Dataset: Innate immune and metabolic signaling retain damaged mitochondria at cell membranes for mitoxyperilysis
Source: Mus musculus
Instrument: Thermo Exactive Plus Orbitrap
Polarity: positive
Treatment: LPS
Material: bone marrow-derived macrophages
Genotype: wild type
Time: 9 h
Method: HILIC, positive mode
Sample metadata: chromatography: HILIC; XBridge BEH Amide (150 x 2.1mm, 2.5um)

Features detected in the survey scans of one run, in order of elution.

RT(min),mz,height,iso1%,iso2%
11.27,490.290,3.5e5,-,-
11.27,468.344,3.3e5,-,-
11.27,246.159,2.4e5,-,-
11.31,476.274,1.0e6,-,-
11.31,124.087,9.9e5,-,-
11.31,520.339,9.1e5,-,-
11.31,486.295,8.9e5,-,-
11.31,198.160,7.7e5,-,-
11.31,286.200,3.3e5,-,-
11.31,243.182,3.1e5,-,-
11.31,430.960,2.6e5,96,-
11.31,81.045,2.6e5,-,-
11.31,323.471,2.6e5,-,-
11.35,546.353,1.0e6,28,-
11.35,452.276,4.5e5,-,-
11.35,274.273,3.6e5,-,-
11.35,440.313,2.7e5,-,-
11.35,430.388,2.3e5,-,-
11.39,137.046,1.4e6,-,-
11.39,460.279,1.4e6,-,-
11.39,363.288,9.1e5,24,-
11.39,454.328,4.8e5,-,-
11.39,365.304,2.7e5,-,-
11.39,402.357,2.5e5,-,-
11.43,415.210,2.0e6,-,-
11.43,510.354,1.1e6,-,-
11.43,645.299,3.1e5,-,-
11.43,192.069,3.1e5,-,-
11.47,518.321,1.9e6,26,-
11.47,361.273,1.9e6,22,-
11.47,508.375,1.7e6,-,-
11.47,643.283,6.7e5,31,-
11.47,432.310,2.5e5,-,-
11.47,240.089,2.5e5,-,-
11.51,286.310,2.7e6,16,-
11.51,252.108,2.1e6,10,-
11.51,194.154,1.3e6,-,-
11.51,621.300,1.1e6,31,-
11.51,284.294,6.5e5,-,-
11.51,599.318,6.4e5,-,-
11.51,186.221,5.4e5,-,-
11.51,504.348,4.1e5,-,-
11.51,336.567,3.9e5,-,-
11.51,252.268,2.9e5,-,-
11.51,230.709,2.7e5,-,-
11.55,482.360,2.8e6,-,-
11.55,480.307,2.3e6,21,-
11.55,504.305,9.3e5,-,-
11.55,298.273,3.5e5,-,-
11.55,337.273,3.0e5,-,-
11.59,155.974,9.4e5,-,-
11.63,526.313,2.9e6,26,5
11.63,548.295,7.8e5,29,-
11.63,469.311,7.3e5,-,-
11.63,286.273,2.4e5,-,-
11.63,272.258,2.2e5,-,-
11.67,454.292,2.4e6,21,-
11.67,130.086,2.1e6,7,-
11.67,228.232,1.1e6,-,-
11.67,324.263,8.9e5,-,-
11.67,524.297,6.6e5,29,-
11.67,137.065,5.8e5,-,-
11.67,169.133,5.1e5,-,-
11.67,267.206,4.2e5,-,-
11.67,151.061,3.9e5,-,-
11.67,476.274,3.8e5,-,-
11.67,313.273,2.8e5,-,-
11.67,311.257,2.6e5,-,-
11.71,381.187,2.1e6,18,-
11.71,91.054,8.1e5,-,-
11.71,353.115,4.1e5,-,-
11.71,122.081,3.2e5,-,-
11.71,168.126,2.7e5,-,-
11.75,182.190,3.4e5,-,-
11.75,603.291,2.7e5,-,-
11.78,623.314,3.1e6,27,5
11.78,601.333,2.6e6,31,-
11.78,341.304,1.3e6,24,-
11.78,645.296,7.0e5,32,-
11.78,244.226,5.9e5,-,-
11.78,498.282,4.2e5,-,-
11.78,273.216,3.3e5,-,-
11.78,565.312,3.2e5,-,-
11.78,316.211,2.9e5,-,-
11.82,338.279,1.7e6,-,-
11.82,281.221,1.2e6,-,-
11.82,599.318,1.2e6,25,-
11.82,183.149,9.7e5,-,-
11.82,119.035,9.6e5,-,-
11.82,362.758,5.8e5,-,-
11.82,110.035,5.0e5,-,-
11.82,205.154,3.2e5,-,-
11.82,297.289,2.9e5,-,-
11.82,263.105,2.2e5,-,-
11.86,226.180,3.0e6,-,-
11.86,267.058,2.2e6,9,-
11.86,313.154,1.6e6,13,-
11.86,621.299,1.4e6,28,-
11.86,556.395,1.1e6,30,-
11.86,587.354,9.1e5,28,-
11.86,137.003,7.8e5,-,-
11.86,160.043,4.7e5,-,-
11.86,120.081,4.5e5,-,-
11.86,190.159,4.2e5,-,-
11.86,433.330,4.0e5,-,-
11.86,272.099,3.7e5,-,-
11.86,111.055,2.6e5,-,-
11.86,512.334,2.4e5,-,-
11.86,179.106,2.2e5,-,-
11.90,245.076,2.1e6,10,-
11.90,456.125,2.0e6,22,9
11.90,585.338,8.1e5,37,-
11.90,504.347,3.9e5,56,-
11.90,512.045,2.9e5,-,-
11.94,106.086,7.3e5,-,-
11.94,174.149,4.4e5,-,-
11.94,164.139,2.5e5,-,-
11.94,255.174,2.4e5,-,-
11.94,336.567,2.3e5,-,-
11.98,273.083,1.4e6,12,-
11.98,137.004,8.8e5,-,-
11.98,573.302,3.2e5,-,-
11.98,67.029,2.3e5,-,-
12.02,195.099,2.7e6,-,-
12.02,210.135,2.3e6,11,-
12.02,555.291,1.1e6,36,-
12.02,341.294,5.8e5,-,-
12.02,86.060,5.4e5,-,-
12.02,595.284,4.6e5,-,-
12.02,199.180,3.4e5,-,-
12.02,318.299,2.4e5,-,-
12.06,295.065,2.2e6,-,-
12.06,184.144,1.5e6,9,-
12.06,119.035,1.3e6,-,-
12.06,134.117,1.2e6,-,-
12.06,267.986,1.1e6,-,-
12.06,196.169,7.3e5,-,-
12.06,341.007,6.5e5,-,-
12.06,325.016,6.3e5,-,-
12.06,236.212,6.1e5,-,-
12.06,559.322,5.9e5,-,-
12.06,208.169,4.9e5,-,-
12.06,133.049,4.7e5,-,-
12.06,346.998,4.5e5,-,-
12.06,181.009,3.9e5,-,-
12.06,289.040,3.6e5,-,-
12.06,146.173,3.4e5,-,-
12.06,352.164,3.2e5,-,-
12.06,160.024,3.1e5,-,-
12.06,146.081,3.1e5,-,-
12.06,148.112,3.0e5,-,-
12.06,156.065,2.8e5,-,-
12.06,140.082,2.7e5,-,-
12.06,716.022,2.5e5,-,-
12.06,110.071,2.5e5,-,-
12.06,281.269,2.2e5,-,-
12.09,124.087,2.6e6,-,-
12.09,85.076,1.8e6,-,-
12.09,250.104,1.8e6,-,-
12.09,268.217,1.4e6,-,-
12.09,161.117,7.1e5,-,-
12.09,101.071,6.6e5,-,-
12.09,254.088,5.7e5,-,-
12.09,73.076,4.6e5,-,-
12.09,161.092,4.3e5,-,-
12.09,98.071,3.7e5,-,-
12.09,115.050,3.0e5,-,-
12.09,252.072,3.0e5,-,-
12.09,85.028,2.9e5,-,-
12.09,382.975,2.6e5,-,-
12.09,115.039,2.5e5,-,-
12.09,166.122,2.2e5,-,-
12.13,101.096,2.8e6,-,-
12.13,270.110,2.6e6,-,-
12.13,248.064,1.3e6,-,-
12.13,367.171,9.8e5,-,-
12.13,265.104,7.2e5,-,-
12.13,269.185,4.7e5,-,-
12.13,136.022,3.4e5,-,-
12.13,282.082,2.7e5,-,-
12.13,268.050,2.5e5,-,-
12.17,140.143,1.9e6,-,-
12.17,339.140,1.6e6,-,-
12.17,226.191,4.5e5,-,-
12.17,268.053,3.7e5,-,-
12.17,493.178,3.3e5,-,-
12.17,181.133,3.0e5,-,-
12.17,718.019,2.5e5,-,-
12.17,91.622,2.2e5,-,-
12.21,160.133,2.2e6,-,-
12.21,267.988,1.5e6,-,-
12.21,381.187,1.5e6,-,-
12.21,343.210,1.4e6,-,-
12.21,213.159,6.8e5,-,-
12.21,700.569,6.3e5,39,-
12.21,263.095,5.8e5,-,-
12.21,301.151,5.7e5,-,-
12.21,404.235,4.6e5,-,-
12.21,268.152,3.8e5,-,-
12.21,201.159,2.6e5,-,-
12.25,208.180,1.6e6,15,-
12.25,343.004,1.1e6,-,-
12.25,202.180,8.7e5,-,-
12.25,362.758,6.7e5,-,-
12.25,499.056,6.5e5,-,-
12.25,268.056,6.0e5,-,-
12.25,274.091,6.0e5,-,-
12.25,284.134,5.9e5,-,-
12.25,128.118,5.0e5,-,-
12.25,257.189,4.5e5,-,-
12.25,229.158,3.8e5,-,-
12.25,245.189,3.6e5,-,-
12.25,160.181,3.5e5,-,-
12.25,267.980,3.1e5,-,-
12.25,178.053,3.1e5,-,-
12.25,292.102,3.0e5,-,-
12.25,204.149,2.8e5,-,-
12.25,520.508,2.8e5,-,-
12.25,80.049,2.3e5,-,-
12.25,209.164,2.3e5,-,-
12.29,143.118,2.5e6,-,-
12.29,150.128,2.1e6,-,-
12.29,137.059,1.4e6,-,-
12.29,73.028,1.3e6,-,-
12.29,119.035,1.2e6,-,-
12.29,118.086,9.3e5,-,-
12.29,345.001,8.9e5,-,-
12.29,61.028,8.5e5,-,-
12.29,137.107,8.1e5,-,-
12.29,71.013,8.0e5,-,-
12.29,132.102,7.2e5,-,-
12.29,178.072,6.7e5,-,-
12.29,381.162,6.4e5,-,-
12.29,69.033,5.9e5,-,-
12.29,129.102,5.8e5,-,-
12.29,155.118,5.3e5,-,-
12.29,135.053,4.9e5,-,-
12.29,61.028,4.5e5,-,-
12.29,247.144,4.3e5,-,-
12.29,73.028,4.2e5,-,-
12.29,154.134,4.1e5,-,-
12.29,181.999,3.7e5,-,-
12.29,85.028,3.4e5,-,-
12.29,67.150,2.6e5,-,-
12.29,71.012,2.6e5,-,-
12.29,249.067,2.6e5,-,-
12.29,279.253,2.4e5,-,-
12.29,288.005,2.3e5,-,-
12.29,306.080,2.2e5,-,-
12.29,127.123,2.2e5,-,-
12.29,291.998,2.1e5,-,-
12.33,172.119,1.5e6,-,-
12.33,170.096,8.0e5,-,-
12.33,243.174,7.1e5,-,-
12.33,115.063,6.5e5,-,-
12.33,187.126,6.3e5,-,-
12.33,140.107,4.7e5,-,-
12.33,187.155,4.0e5,-,-
12.33,116.143,3.7e5,-,-
12.33,139.002,3.4e5,-,-
12.33,156.149,3.2e5,-,-
12.33,340.143,2.9e5,-,-
12.33,213.075,2.5e5,-,-
12.33,126.102,2.4e5,-,-
12.33,268.034,2.3e5,-,-
12.33,152.118,2.2e5,-,-
12.33,268.183,2.2e5,-,-
12.37,236.095,1.8e6,-,-
12.37,108.073,8.8e5,-,-
12.37,239.175,7.7e5,-,-
12.37,157.013,3.6e5,-,-
12.37,60.064,3.5e5,-,-
12.37,302.195,3.2e5,-,-
12.37,243.170,2.5e5,-,-
12.37,332.242,2.5e5,-,-
12.37,366.120,2.2e5,-,-
12.41,112.050,2.6e6,-,-
12.41,138.128,1.5e6,8,-
12.41,524.298,1.1e6,30,-
12.41,208.071,6.6e5,-,-
12.41,183.996,3.8e5,-,-
12.45,316.283,2.1e5,-,-
12.49,238.093,2.2e5,-,-
12.53,363.288,1.1e6,27,-
12.53,548.295,7.0e5,28,-
12.57,353.115,1.1e6,15,-
12.57,227.175,3.2e5,-,-
12.57,215.175,3.0e5,-,-
12.61,361.273,2.3e6,-,-
12.61,621.300,1.0e6,-,-
12.61,643.283,4.4e5,-,-
12.61,603.292,4.1e5,37,-
12.61,267.206,2.4e5,-,-
12.65,87.044,7.7e5,-,-
12.65,166.072,6.3e5,-,-
12.65,418.142,3.3e5,-,-
12.65,496.266,2.7e5,-,-
12.69,139.050,2.3e6,-,-
12.69,206.084,1.6e6,9,5
12.69,97.076,1.1e6,-,-
12.69,242.099,9.3e5,-,-
12.69,498.282,6.8e5,21,-
12.69,199.090,5.6e5,-,-
12.73,202.107,2.0e6,10,-
12.73,367.171,1.3e6,18,-
12.73,184.097,9.2e5,-,-
12.73,281.116,5.4e5,-,-
12.73,337.273,3.5e5,-,-
12.73,90.055,3.4e5,-,-
12.73,253.227,2.7e5,-,-
12.77,159.051,2.1e6,-,-
12.77,623.314,2.0e6,35,-
12.77,280.214,1.9e6,-,-
12.77,341.304,1.7e6,-,-
12.77,116.045,9.1e5,-,-
12.77,260.185,8.9e5,19,-
12.77,88.112,8.9e5,-,-
12.77,282.211,6.1e5,-,-
12.77,96.081,5.3e5,-,-
12.77,181.033,3.4e5,-,-
12.77,313.273,3.1e5,-,-
12.77,391.175,3.0e5,-,-
12.77,645.297,2.4e5,-,-
12.81,172.146,2.8e6,9,-
12.81,136.112,1.7e6,-,-
12.81,379.264,1.6e6,-,-
12.81,153.138,1.5e6,-,-
12.81,587.354,1.2e6,43,-
12.81,170.141,8.7e5,-,-
12.81,152.057,5.0e5,-,-
12.81,298.114,4.2e5,-,-
12.81,90.063,4.1e5,-,-
12.81,144.982,3.5e5,-,-
12.81,344.214,2.5e5,-,-
12.85,164.056,2.4e6,-,-
12.85,599.318,1.6e6,31,-
12.85,622.302,3.3e5,-,-
12.85,180.076,3.2e5,-,-
12.85,126.066,3.1e5,-,-
12.85,138.066,2.3e5,-,-
12.89,292.102,1.9e6,12,-
12.89,83.085,1.5e6,-,-
12.89,585.339,1.2e6,-,-
12.89,172.156,1.0e6,13,-
12.89,318.180,8.7e5,21,-
12.89,700.569,7.3e5,45,-
12.89,862.621,4.3e5,-,-
12.89,520.508,4.2e5,-,-
12.89,167.064,4.0e5,-,-
12.89,155.154,3.6e5,-,-
12.89,311.257,3.5e5,-,-
12.89,151.006,3.2e5,-,-
12.89,127.073,3.1e5,-,-
12.89,588.855,2.5e5,-,-
12.89,342.238,2.5e5,-,-
12.89,538.519,2.1e5,-,-
12.93,165.137,5.1e5,-,-
12.93,579.348,3.0e5,83,-
12.97,599.547,3.0e6,36,6
12.97,555.291,1.3e6,-,-
12.97,213.196,7.7e5,-,-
12.97,169.133,2.8e5,-,-
12.97,243.133,2.8e5,-,-
12.97,132.138,2.3e5,-,-
13.01,377.144,1.6e6,21,-
13.01,125.107,1.1e6,-,-
13.01,239.211,2.6e5,-,-
13.05,259.103,2.3e6,11,-
13.05,127.061,5.9e5,-,-
13.05,110.035,3.6e5,-,-
13.05,88.063,3.1e5,-,-
13.05,528.179,2.4e5,31,-
13.09,129.102,2.8e6,6,-
13.13,246.206,1.2e6,13,-
13.13,187.144,1.1e6,-,-
13.13,199.180,6.1e5,-,-
13.13,221.169,5.7e5,-,-
13.13,272.185,4.6e5,-,-
13.13,441.331,2.5e5,-,-
13.13,155.974,2.4e5,-,-
13.17,465.344,1.0e6,-,-
13.17,119.035,4.1e5,-,-
13.17,120.081,3.3e5,-,-
13.17,153.048,3.0e5,-,-
13.17,307.266,2.8e5,-,-
13.17,253.190,2.8e5,-,-
13.20,137.089,8.8e5,-,-
13.20,225.196,4.7e5,-,-
13.20,162.058,2.9e5,-,-
13.20,204.069,2.3e5,-,-
13.24,314.145,2.0e6,14,-
13.24,441.244,1.9e6,-,-
13.24,137.087,1.4e6,-,-
13.24,110.035,1.3e6,-,-
13.24,228.097,9.3e5,-,-
13.24,165.138,9.2e5,14,-
13.24,297.126,8.0e5,18,-
13.24,267.167,5.1e5,-,-
13.24,420.318,4.5e5,-,-
13.24,120.019,3.7e5,-,-
